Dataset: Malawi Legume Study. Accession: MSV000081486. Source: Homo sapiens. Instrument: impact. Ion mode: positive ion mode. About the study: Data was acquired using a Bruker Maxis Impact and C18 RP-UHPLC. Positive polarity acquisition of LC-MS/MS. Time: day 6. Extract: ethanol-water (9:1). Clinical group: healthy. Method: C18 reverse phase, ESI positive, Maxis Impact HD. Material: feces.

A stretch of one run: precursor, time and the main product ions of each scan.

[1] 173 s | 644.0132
++++ [above 60% of base peak] at m/z 644.0110.
++ [5-25%] at m/z 642.2974,639.9496,540.2127,526.0514,486.0712,481.8097,463.3997,456.9730,404.1226,362.2422,348.0522,343.9265,331.1752,317.1978,308.9957,308.9008,294.0762.

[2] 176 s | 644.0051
++++ [above 60% of base peak] at m/z 644.0095.
++ [5-25%] at m/z 633.7308,602.6718,579.0944,564.5425,540.5106,517.6581,516.0557,439.7178,396.3057,379.2282,365.0714,248.2703,245.9539,170.9900,147.1111,121.0987,84.9588.

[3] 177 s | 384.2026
++++ [above 60% of base peak] at m/z 260.1265.
+++ [25-60%] at m/z 384.2009.
++ [5-25%] at m/z 351.0219,347.0466,335.0452,332.2073,331.2138,303.1664,301.1544,262.1355,261.1315,259.1094,236.9149,219.1103,180.1031,171.1125,165.0085,87.0984.

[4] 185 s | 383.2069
++++ [above 60% of base peak] at m/z 260.1259.
+++ [25-60%] at m/z 261.1316,259.1270.
++ [5-25%] at m/z 370.0211,361.0168,347.4303,338.9185,331.2132,307.2170,297.2965,297.2464,244.1181,201.1149,182.0707,165.0851,135.0941,133.0687,115.0419.

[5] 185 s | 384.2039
++++ [above 60% of base peak] at m/z 384.2008,260.1251.
+++ [25-60%] at m/z 259.1307.
++ [5-25%] at m/z 374.7512,355.1416,354.2009,331.2118,262.1332,261.1554,261.1272,243.1078,229.0848,196.0953,187.0984,159.0714,156.0615,155.0999,87.0747.

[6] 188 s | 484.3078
++++ [above 60% of base peak] at m/z 484.3050.
++ [5-25%] at m/z 482.2940,467.2837,466.2409,402.0519,395.2954,388.9641,352.9912,350.8781,267.1393,259.9058,203.1105,149.1277,147.1187,140.0428,137.0683,130.0907,110.0708.

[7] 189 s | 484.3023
++++ [above 60% of base peak] at m/z 484.3013.
++ [5-25%] at m/z 482.2802,468.1818,443.7840,439.2994,438.2991,421.2852,407.1023,395.3019,382.2965,342.0176,229.1231,192.0589,170.1126,160.0187,143.1063,123.0470,86.0987.

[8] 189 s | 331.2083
++++ [above 60% of base peak] at m/z 331.2102.
++ [5-25%] at m/z 329.1797,312.1780,308.0173,283.0983,263.0332,241.0926,240.1304,227.2009,209.0239,203.1266,197.0219,161.1288,137.0586,135.0821,129.1032,97.0832,86.0974.

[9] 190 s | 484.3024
++++ [above 60% of base peak] at m/z 484.3000.
++ [5-25%] at m/z 482.2856,482.2250,481.7056,453.6867,441.3186,424.1538,377.0330,351.1833,346.9750,309.9499,302.8847,298.9352,253.0890,245.0730,181.1019,166.0463,154.0196.

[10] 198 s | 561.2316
++++ [above 60% of base peak] at m/z 561.2332.
++ [5-25%] at m/z 505.8252,504.1703,490.5392,486.5679,469.1600,434.9379,423.7914,413.0556,369.1000,368.1216,361.0332,338.0336,300.1325,282.1135,229.1515,161.0593,120.0817.

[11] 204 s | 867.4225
++++ [above 60% of base peak] at m/z 867.4257,440.1768.
+++ [25-60%] at m/z 303.1713,180.1001.
++ [5-25%] at m/z 824.2916,808.3891,795.2884,763.1294,729.1427,639.2465,572.0905,565.2541,480.0319,441.1686,392.2748,369.0675,304.1765,184.0687.

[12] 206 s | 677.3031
++++ [above 60% of base peak] at m/z 677.3036.
++ [5-25%] at m/z 675.7328,615.4831,576.3419,555.3581,546.2051,544.3894,527.6827,516.8672,485.5106,483.9748,437.5194,330.0042,311.0022,304.1835,256.1586,247.0503,236.9742.

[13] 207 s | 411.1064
++++ [above 60% of base peak] at m/z 409.1775,408.7059,381.4653,354.0397,340.2234,339.2149,294.1638,235.0116,229.1597,103.1292.
+++ [25-60%] at m/z 400.8481,355.8973,332.2257,245.1345,243.0558,143.0747,112.9599,103.9798.

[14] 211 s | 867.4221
++++ [above 60% of base peak] at m/z 440.1781.
+++ [25-60%] at m/z 867.4308,303.1693,180.1008.
++ [5-25%] at m/z 843.3466,799.2941,682.5110,565.2582,499.2101,491.1122,441.1822,362.1337,304.1697,288.1207,276.0994,265.0791,263.1086,247.0728.

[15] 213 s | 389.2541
++++ [above 60% of base peak] at m/z 311.0899,268.9850,245.9515.
+++ [25-60%] at m/z 378.6849,371.0976,364.8882,348.1830,326.0803,316.9939,315.1098,310.6827,309.0200,293.1158,285.1402,277.0830,215.1434,215.0956,158.0368.

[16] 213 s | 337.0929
++++ [above 60% of base peak] at m/z 324.1426.
+++ [25-60%] at m/z 325.1396,315.1391,126.0909,124.0762.
++ [5-25%] at m/z 323.9795,316.1333,303.1642,285.0861,284.1786,279.0721,267.0352,241.1279,234.0821,222.0911,174.0964,125.0834,121.0476.

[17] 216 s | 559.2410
++++ [above 60% of base peak] at m/z 303.1699,180.1019.
++ [5-25%] at m/z 512.0206,463.2375,387.0591,386.9966,379.0095,345.9081,339.8597,304.1728,294.0340,256.0790,229.9857,186.0822,181.1040,181.0819,181.0534,136.1102.

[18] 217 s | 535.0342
++++ [above 60% of base peak] at m/z 535.0335,302.9872.
+++ [25-60%] at m/z 348.9761,188.0733.
++ [5-25%] at m/z 350.9731,349.9778,348.9398,347.9698,320.9852,319.9896,304.9950,303.9912,301.9804,300.9969,293.9552,278.9847,201.9592,183.9504.

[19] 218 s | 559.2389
++++ [above 60% of base peak] at m/z 303.1701,180.1025.
++ [5-25%] at m/z 451.0802,359.0885,326.1084,304.1661,256.0759,224.1465,181.1025,124.0729.
+ [below 5%] at m/z 530.8685,434.3874,386.1614,352.0482,307.9547,179.0913,125.0807,86.0998.

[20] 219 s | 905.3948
++++ [above 60% of base peak] at m/z 905.3921.
++ [5-25%] at m/z 903.3828,597.2129,475.1911.
+ [below 5%] at m/z 875.0925,868.2789,757.8972,688.8839,614.9100,611.0374,579.0035,532.1925,516.0535,493.2079,438.5057,403.9926,345.0735,178.9499.

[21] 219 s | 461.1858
++++ [above 60% of base peak] at m/z 461.1871.
++ [5-25%] at m/z 452.1714,439.1682,400.0910,394.0759,384.1514,373.1483,336.1086,288.0742,238.2739,197.0107,180.0990,165.0325,155.9165,147.0305,143.0851,137.0593,129.0517.

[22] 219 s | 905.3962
++++ [above 60% of base peak] at m/z 905.3962.
++ [5-25%] at m/z 597.2231.
+ [below 5%] at m/z 902.4236,890.3771,889.3954,827.0090,776.5928,774.6781,714.5516,665.8873,652.2277,645.3806,632.9612,509.6673,475.1824,419.8129,404.1326,361.7396.

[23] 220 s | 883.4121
++++ [above 60% of base peak] at m/z 323.0930.
+++ [25-60%] at m/z 883.3995,617.2503,439.1875,324.0964.
++ [5-25%] at m/z 785.4152,723.6210,644.6709,619.2377,618.2595,583.6125,493.1959,422.1533,375.0319,315.1339,291.0575,256.0609,250.1412.

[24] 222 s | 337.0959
++++ [above 60% of base peak] at m/z 324.1418.
+++ [25-60%] at m/z 331.2136,325.1430,315.1443,312.9442,311.8886,308.7637,302.1694,269.9246,267.0847,257.1239,146.0048,125.0866.
++ [5-25%] at m/z 327.1030,324.0889,303.0297,216.9404,172.0405.

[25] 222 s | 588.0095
++++ [above 60% of base peak] at m/z 343.1653.
++ [5-25%] at m/z 344.1690.
+ [below 5%] at m/z 466.2325,211.1220,164.0718.

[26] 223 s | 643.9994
++++ [above 60% of base peak] at m/z 641.1343,622.0354,584.0720,581.9694,563.8063,538.0568,522.3651,519.1913,490.9929,468.9241,359.1024,347.1578,344.2438,311.1329,307.8470,303.1606,263.1369,167.0714.

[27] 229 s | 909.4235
++++ [above 60% of base peak] at m/z 909.4252.
+++ [25-60%] at m/z 643.2628.
++ [5-25%] at m/z 865.1438,818.2864,797.5182,773.3412,740.5336,709.5511,668.4717,585.2698,580.3077,565.1852,558.0556,550.2672,479.2059,457.2102,367.0854,202.0843.

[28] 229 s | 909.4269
++++ [above 60% of base peak] at m/z 909.4241.
++ [5-25%] at m/z 899.2078,842.4944,838.8364,798.2977,771.3390,765.3316,758.3466,724.7928,643.2678,618.6300,616.5421,594.8089,578.9998,521.3089,473.6701,320.1455,299.1047.

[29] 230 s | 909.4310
++++ [above 60% of base peak] at m/z 909.4308.
++ [5-25%] at m/z 907.8268,907.4012,889.4041,811.2555,787.0534,635.7506,619.6646,588.9944,541.0425,526.6085,476.1936,453.1677,427.3578,384.1801,368.9793,334.1584,180.0978.

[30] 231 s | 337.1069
++++ [above 60% of base peak] at m/z 335.2635,331.2169,327.2274,321.0349,311.6671,306.0175,296.1582,291.0336,287.9360,240.0616,133.0979,124.0767.
+++ [25-60%] at m/z 309.8399,253.0210,241.0365,232.0443,217.0650,189.0622.

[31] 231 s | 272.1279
++++ [above 60% of base peak] at m/z 272.1273.
++ [5-25%] at m/z 262.1461,257.1061,256.0986,250.1314,248.9883,241.1591,240.1190,236.0896,227.1267,215.0667,214.1152,212.1087,211.0987,183.1163,177.0812,167.1373,116.0027.

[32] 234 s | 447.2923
++++ [above 60% of base peak] at m/z 447.2864.
++ [5-25%] at m/z 445.2732,430.2302,429.3147,419.1316,374.6753,343.1908,337.7061,309.2155,239.9387,231.0528,222.1066,193.2135,183.1121,175.0983,163.0013,159.0892,156.0635.

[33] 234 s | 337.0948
++++ [above 60% of base peak] at m/z 331.2220,324.1384,140.0670,127.0886.
+++ [25-60%] at m/z 331.1824,319.9636,317.2634,293.9028,283.9822,277.1295,239.1002,221.9728,178.0744,171.1222,168.8714,149.1350,124.0724,86.0967.

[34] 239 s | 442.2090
++++ [above 60% of base peak] at m/z 137.0596.
+++ [25-60%] at m/z 442.2099,353.1766,351.0873,308.0666,267.1703.
++ [5-25%] at m/z 371.1580,353.6817,352.0791,344.6656,325.1150,309.1302,309.0776,264.1487,225.0620,187.0327,159.0268,138.0657.

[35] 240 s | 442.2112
++++ [above 60% of base peak] at m/z 137.0584.
+++ [25-60%] at m/z 442.2047.
++ [5-25%] at m/z 440.1967,433.0382,353.6836,353.1771,351.0869,344.6651,325.1101,309.0706,307.7822,294.2010,288.1670,247.1178,234.0812,189.7955,187.0395,177.0595.

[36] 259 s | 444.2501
++++ [above 60% of base peak] at m/z 444.2491.
+++ [25-60%] at m/z 138.0914.
++ [5-25%] at m/z 441.2796,430.6873,430.2975,429.2938,423.9735,423.1578,399.9694,382.1803,317.2237,301.9778,282.9891,279.1872,244.9866,230.9330,207.1456,122.0587.

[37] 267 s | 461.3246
++++ [above 60% of base peak] at m/z 461.3224.
++ [5-25%] at m/z 458.7943,458.3265,447.2648,434.7843,404.4722,349.2968,318.1190,303.1804,221.1332,213.1663,178.1105.
+ [below 5%] at m/z 443.9937,440.7802,419.2043,419.1139,375.1512,249.2167.

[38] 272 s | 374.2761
++++ [above 60% of base peak] at m/z 355.2628.
+++ [25-60%] at m/z 356.2668.
++ [5-25%] at m/z 374.2774,357.2716,337.2528,254.2047,245.1543,239.1802,213.1621,159.1163.
+ [below 5%] at m/z 227.1792,199.1475,185.1338,173.1350,147.1157,145.1036,119.0863.

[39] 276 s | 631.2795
++++ [above 60% of base peak] at m/z 631.2818.
+++ [25-60%] at m/z 365.1373,347.1281.
++ [5-25%] at m/z 508.2104,507.1830,506.1945,401.1390,400.1273,383.1326,377.1342,365.0946,359.1308,348.1277,341.1263,329.1166,303.1721,240.0549,180.1020.

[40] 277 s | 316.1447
++++ [above 60% of base peak] at m/z 180.1012.
+++ [25-60%] at m/z 303.1678,240.0532,222.0416,149.0604,124.0732.
++ [5-25%] at m/z 264.1659,258.0747,255.1518,242.0570,237.0926,224.0550,204.0346,196.0769,181.1025,178.0581,138.0909,130.0779.

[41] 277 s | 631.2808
++++ [above 60% of base peak] at m/z 631.2773.
+++ [25-60%] at m/z 365.1388,347.1277.
++ [5-25%] at m/z 509.2189,506.2018,401.1251,400.1238,382.1227,381.1345,377.1355,366.1405,348.1203,324.0435,254.0676,246.9795,240.0552,224.0596,222.0435.

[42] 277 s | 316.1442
++++ [above 60% of base peak] at m/z 180.1017.
+++ [25-60%] at m/z 303.1678.
++ [5-25%] at m/z 316.1445,309.1564,300.1688,259.9305,258.1988,246.1475,242.0675,241.0658,240.0531,237.1442,222.0406,214.0712,204.0366,180.0635,149.0631,124.0759.

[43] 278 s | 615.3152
++++ [above 60% of base peak] at m/z 615.3063,313.1508.
+++ [25-60%] at m/z 202.0833.
++ [5-25%] at m/z 598.2691,574.2806,508.2570,490.2332,433.1050,427.1456,366.1408,347.1374,325.1485,322.1618,314.1584,299.9592,273.1234,245.9399,146.0591.

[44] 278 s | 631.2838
++++ [above 60% of base peak] at m/z 631.2823.
+++ [25-60%] at m/z 365.1376,347.1270.
++ [5-25%] at m/z 604.0529,586.0083,566.7754,562.1706,521.9510,508.2085,503.9916,485.4816,383.3328,377.1326,359.1317,330.1353,329.1228,303.1733,177.0538.

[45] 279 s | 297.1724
++++ [above 60% of base peak] at m/z 180.1006,166.0860,126.0913.
+++ [25-60%] at m/z 235.1283,154.0768,131.0729,124.0754.
++ [5-25%] at m/z 286.1662,271.1482,268.7081,250.9364,211.1217,197.1072,179.0908,172.0872,167.0901,138.0912,125.0881.

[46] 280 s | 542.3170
++++ [above 60% of base peak] at m/z 162.1121.
++ [5-25%] at m/z 484.2135,483.2144,441.3448,419.2249,417.2267,401.1475,400.1239,365.1402,347.1295,325.8741,325.2458,304.1767,303.1588,303.0334,266.0109,182.1079,85.0289.

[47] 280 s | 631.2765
++++ [above 60% of base peak] at m/z 631.2813.
+++ [25-60%] at m/z 365.1363,347.1232,329.1181.
++ [5-25%] at m/z 508.1944,506.1980,452.1858,401.1381,400.1428,366.1355,360.9834,359.1252,357.2735,303.1751,254.0711,240.0489,222.0446,180.1007.

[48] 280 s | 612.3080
++++ [above 60% of base peak] at m/z 325.1501,313.1521,202.0835.
+++ [25-60%] at m/z 303.1694,180.1024.
++ [5-25%] at m/z 593.3403,490.2337,366.1466,365.1337,357.2769,347.1258,331.1507,325.1136,314.1528,203.0860,190.0856,189.0731,146.0607.

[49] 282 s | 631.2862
++++ [above 60% of base peak] at m/z 631.2815.
+++ [25-60%] at m/z 365.1386.
++ [5-25%] at m/z 586.2313,506.2059,495.3991,452.1922,428.6808,378.1422,377.1384,366.1362,365.0908,347.1353,341.1171,329.1177,303.1654,301.1381,240.0586,98.9855.

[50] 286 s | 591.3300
++++ [above 60% of base peak] at m/z 343.1657,303.1698,180.1011.
+++ [25-60%] at m/z 591.3236,344.1701.
++ [5-25%] at m/z 468.2492,466.2387,464.2185,346.1960,338.3610,304.1738,263.0890,225.1526,181.1020,164.0705,138.0544,134.0412,124.0759.

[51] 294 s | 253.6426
++++ [above 60% of base peak] at m/z 224.1240.
+++ [25-60%] at m/z 215.1200.
++ [5-25%] at m/z 245.1428,233.1321,233.1077,225.2367,222.8507,218.1261,215.2481,214.0788,211.1024,206.1128,197.0997,190.1424,184.1220,177.0263,161.1310,148.0664.

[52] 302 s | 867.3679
++++ [above 60% of base peak] at m/z 453.1664.
+++ [25-60%] at m/z 455.1678,454.1747.
++ [5-25%] at m/z 693.0851,567.1732,453.1215,437.1930,195.0114.
+ [below 5%] at m/z 845.0427,760.3687,720.5450,574.7117,438.2011,437.2555,437.1552,434.2028,312.9796,237.0947.

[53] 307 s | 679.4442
++++ [above 60% of base peak] at m/z 665.0076,647.3575,601.6169,508.2658,457.4262,319.7989,316.2704,315.9291,246.1138,214.8750,164.0214,99.9488.
+++ [25-60%] at m/z 639.0058,550.2228,505.2381,319.1377,311.1949,283.1419.

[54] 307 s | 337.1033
++++ [above 60% of base peak] at m/z 337.1043.
++ [5-25%] at m/z 335.1690,324.1506,297.0156,295.0239,285.1383,275.9674,260.0735,252.8161,230.9849,224.0962,221.0858,173.1352,151.1119,126.0212,84.9596.
+ [below 5%] at m/z 117.9959.

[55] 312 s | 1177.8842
++++ [above 60% of base peak] at m/z 357.2791.
+++ [25-60%] at m/z 785.5894,358.2815.
++ [5-25%] at m/z 787.5887,786.6021,375.2895.
+ [below 5%] at m/z 376.2910,339.2707,257.2264,217.1938,195.1387.

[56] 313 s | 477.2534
++++ [above 60% of base peak] at m/z 449.2564.
+++ [25-60%] at m/z 467.2670,431.2487,413.2420.
++ [5-25%] at m/z 468.2650,457.2968,450.2523,414.2357,412.2334,395.2252,357.2745,312.1187,134.9284,85.0304,82.9506,81.0717.
+ [below 5%] at m/z 436.5321,269.1216.

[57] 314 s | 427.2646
++++ [above 60% of base peak] at m/z 285.2430.
++ [5-25%] at m/z 408.2596,365.2041,286.2478,255.2403,254.2441.
+ [below 5%] at m/z 379.9894,357.2761,345.2094,344.9202,267.0599,215.1808,211.2063,210.8978,180.0406,121.1012,98.9851,90.0890.

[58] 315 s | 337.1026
++++ [above 60% of base peak] at m/z 337.1073.
++ [5-25%] at m/z 325.1274,323.8009,321.2650,319.1243,308.9030,308.8677,302.8361,294.1047,283.0741,234.9345,215.0810,209.0199,161.1319,115.0755,109.0667.
+ [below 5%] at m/z 112.0824,97.0241.

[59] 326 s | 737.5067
++++ [above 60% of base peak] at m/z 737.5024.
+ [below 5%] at m/z 721.7266,720.2618,689.8298,644.0127,636.0220,615.3133,563.8449,524.3088,520.5206,440.2773,437.2106,404.0480,363.9045,358.0005,299.2693,263.0571,216.1017.

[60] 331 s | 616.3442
++++ [above 60% of base peak] at m/z 313.2738.
+++ [25-60%] at m/z 616.3406,540.0012,477.9825,393.9660,287.9474,245.9297.
++ [5-25%] at m/z 533.3013,395.9846,351.9583,333.0414,314.2734,311.2555,282.2923,247.9433,243.9413,230.9274,227.9213.

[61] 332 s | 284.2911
++++ [above 60% of base peak] at m/z 284.2907,282.2782.
+++ [25-60%] at m/z 252.2708.
++ [5-25%] at m/z 266.2853,265.2713,264.2779,256.2627,254.2880,253.2686,246.1945,243.1319,222.1428,213.1237,210.1541,139.1169,129.0781,127.1137,121.1042.

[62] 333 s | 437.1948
++++ [above 60% of base peak] at m/z 299.2582.
++ [5-25%] at m/z 437.1977,422.2603,300.2581,268.2628,155.0114,140.0687.
+ [below 5%] at m/z 430.2782,423.2641,330.0525,301.8344,293.0659,210.0434,142.0225,125.1276,118.0696.

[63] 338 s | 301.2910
++++ [above 60% of base peak] at m/z 282.2792.
++ [5-25%] at m/z 284.2948,283.2815,264.2710,252.2679.
+ [below 5%] at m/z 285.2956,266.2857,95.0852,81.0699.

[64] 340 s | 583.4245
++++ [above 60% of base peak] at m/z 583.4246,329.1995,311.1890.
+++ [25-60%] at m/z 347.2098.
++ [5-25%] at m/z 348.2151,330.2012,312.1921,293.1798.
+ [below 5%] at m/z 547.3331,546.3159,347.1691,333.1932,313.2740,294.1861.

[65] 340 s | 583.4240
++++ [above 60% of base peak] at m/z 583.4261,329.1995.
+++ [25-60%] at m/z 347.2114,311.1902.
++ [5-25%] at m/z 546.3260,348.2143,330.2052,313.2777,312.1850,294.1854,293.1791,162.0531.
+ [below 5%] at m/z 547.3246,532.2856,295.2254,293.1588,208.0583,176.0902.

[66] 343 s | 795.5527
++++ [above 60% of base peak] at m/z 793.8303,771.0740,740.8194,709.5759,676.9568,408.8704,385.2042,86.0952.
+++ [25-60%] at m/z 781.9278,771.4894,536.6809,531.5995,516.8929,413.9377,367.3360,365.0128,241.0193,228.9839.

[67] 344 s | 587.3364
++++ [above 60% of base peak] at m/z 532.3057,313.2738.
+++ [25-60%] at m/z 176.0927,158.0824.
++ [5-25%] at m/z 587.3371,568.3220,550.3206,533.3087,521.7562,515.2982,514.2988,454.2915,314.2702,294.0846,220.0358,164.9218,140.0743,122.0629.

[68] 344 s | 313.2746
++++ [above 60% of base peak] at m/z 313.2767.
+++ [25-60%] at m/z 296.2975.
++ [5-25%] at m/z 311.1904,311.1585,298.3094,297.0003,295.1505,289.2101,283.9604,266.2847,257.9923,256.9261,239.2354,158.9246,131.0007,111.1190,95.0843.
+ [below 5%] at m/z 270.8698.

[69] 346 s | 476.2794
++++ [above 60% of base peak] at m/z 476.2731.
++ [5-25%] at m/z 436.1862,433.2339,388.7402,382.7285,374.8820,337.2656,324.2458,314.2776,313.2708,268.9157,263.0736,257.2523,228.9923,198.0542,182.0182,164.0082,163.9594.

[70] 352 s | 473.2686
++++ [above 60% of base peak] at m/z 433.2325.
+++ [25-60%] at m/z 470.3238,313.2728.
++ [5-25%] at m/z 471.3360,468.2083,467.2119,452.2448,451.7489,449.2055,434.2395,415.2219,308.9427,252.9170,195.0041,164.0135,154.9445,136.9288,120.9649.

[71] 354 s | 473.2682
++++ [above 60% of base peak] at m/z 433.2340.
+++ [25-60%] at m/z 313.2773.
++ [5-25%] at m/z 473.2663,471.3193,470.3319,467.2025,449.2011,443.2519,442.7458,434.2343,415.2267,364.9664,308.9444,270.9348,195.0049,172.9553,154.9415,136.9333.

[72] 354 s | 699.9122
++++ [above 60% of base peak] at m/z 454.2934,313.2754.
++ [5-25%] at m/z 629.1927,529.1756,476.2805,467.1909,456.3019,455.3006,449.1985,437.2773,437.2018,436.2771,313.2402,313.2050,232.9736,228.9798,215.9992,214.9821.

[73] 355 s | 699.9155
++++ [above 60% of base peak] at m/z 454.2986.
+++ [25-60%] at m/z 455.2899,313.2724.
++ [5-25%] at m/z 663.2470,634.1646,585.1893,497.6529,454.2478,441.9667,437.2139,411.1909,395.1878,314.2784,312.1800,262.2190,252.9157,192.9549,99.1219.

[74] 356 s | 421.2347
++++ [above 60% of base peak] at m/z 421.2363.
++ [5-25%] at m/z 321.1419,146.9830.
+ [below 5%] at m/z 371.1757,358.6753,357.7926,351.7614,347.1052,344.0542,336.6695,330.0229,262.0823,221.0609,203.0467,196.9561,164.9970,156.0837,85.0296.
